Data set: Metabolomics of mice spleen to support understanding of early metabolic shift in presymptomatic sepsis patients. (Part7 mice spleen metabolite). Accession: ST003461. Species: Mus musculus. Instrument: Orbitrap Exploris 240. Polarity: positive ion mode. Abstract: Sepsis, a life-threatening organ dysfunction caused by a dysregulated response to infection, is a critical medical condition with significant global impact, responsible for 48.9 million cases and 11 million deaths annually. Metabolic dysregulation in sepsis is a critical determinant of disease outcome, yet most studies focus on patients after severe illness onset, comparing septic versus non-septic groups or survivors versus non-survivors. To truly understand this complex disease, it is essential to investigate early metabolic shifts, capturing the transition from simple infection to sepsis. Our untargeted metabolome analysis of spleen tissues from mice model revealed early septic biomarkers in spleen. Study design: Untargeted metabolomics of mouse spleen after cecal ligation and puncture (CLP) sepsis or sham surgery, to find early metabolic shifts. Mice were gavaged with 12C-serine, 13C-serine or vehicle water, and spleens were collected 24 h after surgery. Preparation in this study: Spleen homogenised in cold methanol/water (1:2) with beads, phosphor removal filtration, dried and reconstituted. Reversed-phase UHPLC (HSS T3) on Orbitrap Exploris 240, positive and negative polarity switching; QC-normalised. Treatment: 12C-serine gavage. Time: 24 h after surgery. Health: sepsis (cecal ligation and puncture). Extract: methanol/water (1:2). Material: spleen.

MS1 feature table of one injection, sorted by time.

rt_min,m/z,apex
7.16,229.227,9.0e5
7.16,921.669,8.8e5
7.16,922.272,8.8e5
7.16,768.059,5.5e5
7.16,922.468,4.6e5
7.16,753.720,4.5e5
7.16,552.843,4.1e5
7.16,904.463,4.1e5
7.16,241.141,3.6e5
7.16,921.470,3.1e5
7.16,904.664,3.0e5
7.16,754.222,2.6e5
7.16,845.200,2.5e5
7.16,780.232,2.1e5
7.17,332.197,9.0e5
7.17,577.367,7.2e5
7.17,614.838,7.1e5
7.17,536.342,4.8e5
7.17,223.130,4.7e5
7.17,107.085,4.4e5
7.17,173.117,3.6e5
7.17,169.122,3.3e5
7.17,845.450,2.7e5
7.17,186.149,2.5e5
7.17,168.138,2.0e5
7.17,81.070,1.9e5
7.17,137.096,1.8e5
7.17,780.400,1.7e5
7.18,599.380,7.1e5
7.18,811.249,4.8e5
7.18,973.095,4.3e5
7.18,973.296,3.8e5
7.18,973.498,3.7e5
7.18,811.081,3.6e5
7.18,695.644,2.6e5
7.18,830.355,2.5e5
7.18,163.075,2.1e5
7.18,321.131,2.1e5
7.18,191.104,1.9e5
7.18,811.919,1.8e5
7.19,805.683,5.2e5
7.19,621.393,4.2e5
7.19,805.430,4.0e5
7.22,273.167,6.4e5
7.22,643.406,4.0e5
7.22,782.423,3.4e5
7.22,117.091,3.3e5
7.22,207.159,2.8e5
7.23,331.142,8.6e5
7.23,665.419,3.5e5
7.23,233.115,3.4e5
7.24,687.432,3.5e5
7.24,810.416,2.7e5
7.25,155.047,1.3e6
7.25,177.112,1.2e6
7.25,103.039,1.1e6
7.25,199.094,9.0e5
7.25,332.197,8.8e5
7.25,327.170,7.4e5
7.25,127.015,5.5e5
7.25,121.050,5.3e5
7.25,101.060,4.2e5
7.25,98.984,2.9e5
7.25,709.446,2.6e5
7.25,366.181,2.2e5
7.25,235.154,2.0e5
7.25,131.107,1.8e5
7.27,179.107,9.5e5
7.27,179.961,6.6e5
7.27,664.030,5.0e5
7.27,336.165,4.3e5
7.27,225.018,4.1e5
7.27,201.089,4.1e5
7.27,133.065,3.9e5
7.27,635.411,3.3e5
7.27,193.122,3.0e5
7.27,181.071,2.7e5
7.28,88.022,1.0e6
7.28,151.112,8.5e5
7.28,223.130,7.1e5
7.28,203.128,6.2e5
7.28,189.112,5.9e5
7.28,171.102,5.7e5
7.28,202.144,5.3e5
7.28,133.101,5.2e5
7.28,93.070,3.7e5
7.28,142.123,3.1e5
7.29,651.871,1.4e6
7.29,211.094,1.1e6
7.29,725.714,4.6e5
7.29,183.102,4.5e5
7.29,225.043,4.4e5
7.29,842.254,3.7e5
7.29,841.852,3.3e5
7.29,842.054,2.8e5
7.29,158.027,1.7e5
7.30,226.191,4.0e5
7.30,195.138,3.2e5
7.30,320.170,3.0e5
7.30,200.107,2.1e5
7.32,204.105,4.0e5
7.32,452.241,2.8e5
7.32,213.149,2.7e5
7.33,172.133,1.8e6
7.33,101.096,1.7e6
7.33,227.125,1.6e6
7.33,185.115,1.0e6
7.33,155.107,8.6e5
7.33,195.099,6.2e5
7.33,83.086,5.6e5
7.33,109.101,4.2e5
7.33,173.117,4.1e5
7.33,154.123,3.0e5
7.34,213.160,4.7e5
7.34,187.132,2.2e5
7.35,111.092,2.3e5
7.35,213.112,1.8e5
7.36,129.091,7.1e5
7.36,123.117,3.5e5
7.37,651.367,1.5e6
7.37,198.149,9.4e5
7.37,783.501,3.8e5
7.38,89.071,1.6e6
7.38,177.127,8.0e5
7.38,186.149,5.9e5
7.39,183.138,1.1e6
7.39,207.159,1.0e6
7.39,201.149,6.2e5
7.39,165.127,5.9e5
7.39,341.244,5.2e5
7.40,95.085,9.8e5
7.40,85.065,3.7e5
7.41,289.212,1.1e6
7.43,796.296,1.2e6
7.43,796.374,1.1e6
7.43,862.778,1.0e6
7.43,768.986,7.9e5
7.43,828.468,7.5e5
7.43,479.321,7.4e5
7.43,862.988,7.2e5
7.43,862.568,6.8e5
7.43,900.160,5.8e5
7.43,769.949,5.5e5
7.43,794.641,4.4e5
7.43,828.588,3.9e5
7.44,766.953,1.8e6
7.44,796.605,1.7e6
7.44,767.102,1.7e6
7.44,828.228,1.6e6
7.44,796.643,1.6e6
7.44,796.683,1.5e6
7.44,828.387,1.5e6
7.44,739.669,1.4e6
7.44,828.269,1.4e6
7.44,739.848,1.4e6
7.44,828.107,1.3e6
7.44,796.334,1.3e6
7.44,766.878,1.2e6
7.44,556.407,1.2e6
7.44,862.694,1.1e6
7.44,900.334,1.1e6
7.44,797.255,1.0e6
7.44,828.146,9.7e5
7.44,941.210,7.9e5
7.44,769.061,7.7e5
7.44,768.543,7.7e5
7.44,828.508,7.6e5
7.44,766.358,6.0e5
7.44,796.759,4.8e5
7.44,767.727,4.2e5
7.45,862.821,1.8e6
7.45,828.308,1.8e6
7.45,739.705,1.7e6
7.45,828.187,1.1e6
7.45,796.258,1.1e6
7.45,739.741,1.1e6
7.45,796.220,7.9e5
7.45,739.919,5.5e5
7.45,740.383,5.2e5
7.45,767.952,4.7e5
7.45,740.345,4.5e5
7.45,828.027,4.5e5
7.46,651.954,1.8e6
7.46,814.691,1.7e6
7.46,814.942,1.5e6
7.46,652.355,1.2e6
7.46,651.753,9.7e5
7.46,768.879,4.6e5
7.47,565.711,1.3e6
7.47,807.445,9.7e5
7.47,942.174,5.2e5
7.48,309.227,1.2e6
7.48,211.133,2.2e5
7.49,770.636,8.3e5
7.49,255.157,5.5e5
7.50,643.032,1.1e6
7.50,642.364,1.1e6
7.50,771.438,8.8e5
7.50,167.107,4.1e5
7.51,937.509,1.7e6
7.51,562.908,1.5e6
7.51,563.510,1.2e6
7.51,965.493,7.4e5
7.51,78.210,6.4e5
7.51,563.710,6.0e5
7.51,717.365,6.0e5
7.51,717.115,5.9e5
7.51,709.129,5.7e5
7.52,965.743,9.5e5
7.52,293.196,4.8e5
7.53,101.060,2.4e5
7.53,100.076,2.2e5
7.53,304.176,1.8e5
7.55,88.021,6.1e5
7.55,183.078,1.8e5
7.56,212.165,1.2e6
7.57,236.072,1.3e6
7.58,158.027,1.3e6
7.58,197.151,7.6e5
7.58,109.065,5.7e5
7.58,151.112,3.9e5
7.59,236.162,8.8e5
7.59,268.188,8.5e5
7.59,891.488,2.5e5
7.59,179.143,2.4e5
7.59,215.164,2.2e5
7.60,347.170,1.1e6
7.60,227.128,3.1e5
7.61,207.138,1.6e6
7.61,417.265,5.7e5
7.61,247.130,5.7e5
7.61,167.091,1.8e5
7.62,203.128,1.2e6
7.62,238.179,4.7e5
7.62,225.110,4.6e5
7.62,685.881,4.3e5
7.62,217.143,3.5e5
7.63,181.122,1.0e6
7.63,483.304,9.3e5
7.63,461.291,8.7e5
7.63,669.369,5.4e5
7.63,686.048,4.5e5
7.65,505.317,8.9e5
7.65,527.330,7.7e5
7.66,381.254,1.2e6
7.66,549.343,5.8e5
7.66,571.357,5.6e5
7.66,271.190,2.6e5
7.66,229.143,2.0e5
7.66,223.131,1.9e5
7.66,74.060,1.9e5
7.67,683.880,1.5e6
7.67,205.143,1.2e6
7.67,820.453,1.2e6
7.67,683.211,1.1e6
7.67,241.141,7.4e5
7.67,819.651,7.3e5
7.67,186.149,6.7e5
7.67,187.133,4.0e5
7.67,201.149,3.8e5
7.67,311.183,2.9e5
7.67,209.115,2.8e5
7.67,687.209,2.7e5
7.67,137.096,2.4e5
7.67,173.117,2.1e5
7.68,257.222,1.3e6
7.68,337.116,7.4e5
7.68,315.134,6.8e5
7.68,144.138,6.6e5
7.68,367.269,2.8e5
7.68,240.196,2.2e5
7.68,251.200,2.1e5
7.69,163.075,8.9e5
7.69,384.296,3.8e5
7.69,536.406,2.6e5
7.69,256.191,2.4e5
7.69,353.266,2.1e5
7.70,239.128,3.0e5
7.70,682.291,2.6e5
7.70,381.297,2.3e5
7.70,239.164,2.0e5
7.70,392.228,1.7e5
7.71,259.238,1.8e6
7.71,235.169,2.7e5
7.71,226.952,1.8e5
7.71,365.303,1.8e5
7.72,217.122,4.1e5
7.72,200.164,3.9e5
7.72,283.263,1.7e5
7.74,378.212,1.3e6
7.74,495.224,1.2e6
7.74,213.149,4.0e5
7.74,795.438,3.7e5
7.76,199.180,3.2e5
7.76,246.222,3.1e5
7.77,135.080,1.9e6
7.77,149.023,1.6e6
7.77,202.078,1.5e6
7.77,177.055,1.5e6
7.77,298.178,1.5e6
7.77,243.195,1.4e6
7.77,107.049,9.2e5
7.77,242.211,9.1e5
7.77,227.212,7.7e5
7.77,95.085,6.3e5
7.77,97.101,4.6e5
7.77,151.148,3.1e5
7.77,133.101,2.6e5
7.78,821.591,7.8e5
7.78,109.101,7.6e5
7.78,762.839,4.4e5
7.79,762.909,8.6e5
7.79,889.890,4.4e5
7.79,255.158,4.2e5
7.79,793.041,4.2e5
7.79,821.669,4.0e5
7.79,821.362,3.9e5
7.79,241.178,3.5e5
7.79,123.080,2.8e5
7.79,123.117,2.3e5
7.80,763.051,6.7e5
7.80,195.138,3.8e5
7.80,762.980,3.5e5
7.80,217.143,3.1e5
7.82,346.222,8.1e5
7.82,191.164,4.4e5
7.82,269.175,2.4e5
7.83,263.056,1.8e6
7.83,224.062,1.5e6
7.83,225.060,1.1e6
7.83,215.164,4.4e5
7.83,183.138,2.8e5
7.83,212.165,1.9e5
7.84,170.154,8.3e5
7.84,237.157,7.2e5
7.84,240.196,5.0e5
7.84,241.141,5.0e5
7.84,201.149,3.0e5
7.84,966.375,2.1e5
7.85,265.104,1.1e6
7.85,308.170,6.3e5
7.85,81.070,4.9e5
7.85,237.147,4.7e5
7.85,100.076,3.2e5
7.85,219.138,2.0e5
7.87,102.091,3.4e5
7.89,174.992,1.4e6
7.89,534.255,1.2e6
7.89,348.990,7.0e5
7.89,350.987,5.9e5
7.89,254.994,5.6e5
7.89,98.984,5.5e5
7.89,176.989,4.6e5
7.89,325.199,1.7e5
7.90,923.374,5.7e5
7.90,392.228,5.5e5
7.90,244.206,5.3e5
7.90,831.038,4.7e5
7.90,923.485,3.3e5
7.90,923.266,3.2e5
7.91,376.259,1.1e6
7.91,831.139,6.8e5
7.91,831.238,4.7e5
7.91,831.339,4.2e5
7.91,830.936,3.9e5
7.92,308.186,3.9e5
7.92,197.154,3.5e5
7.92,923.709,3.4e5
7.92,755.763,3.2e5
7.92,899.141,1.8e5
7.93,202.180,7.7e5
7.93,923.154,4.3e5
7.94,242.212,5.1e5
7.94,210.185,3.0e5
7.95,620.292,8.2e5
7.97,225.149,1.4e6
7.97,97.101,6.1e5
7.97,277.179,3.7e5
7.97,396.274,3.2e5
7.97,217.143,2.5e5
7.99,81.070,1.4e6
7.99,139.148,1.3e6
7.99,309.204,5.6e5
7.99,427.317,3.5e5
7.99,187.148,3.1e5
7.99,205.159,2.7e5
7.99,173.078,1.7e5
8.00,369.384,2.5e5
8.00,213.185,2.5e5
8.00,240.196,2.2e5
8.00,382.299,2.0e5
8.01,209.154,1.4e6
8.01,376.298,5.9e5
8.01,277.201,2.4e5
8.02,225.196,1.3e6
8.02,228.269,7.4e5
8.02,285.206,2.6e5
8.02,534.291,2.4e5
8.02,241.143,2.2e5
8.02,307.188,2.1e5
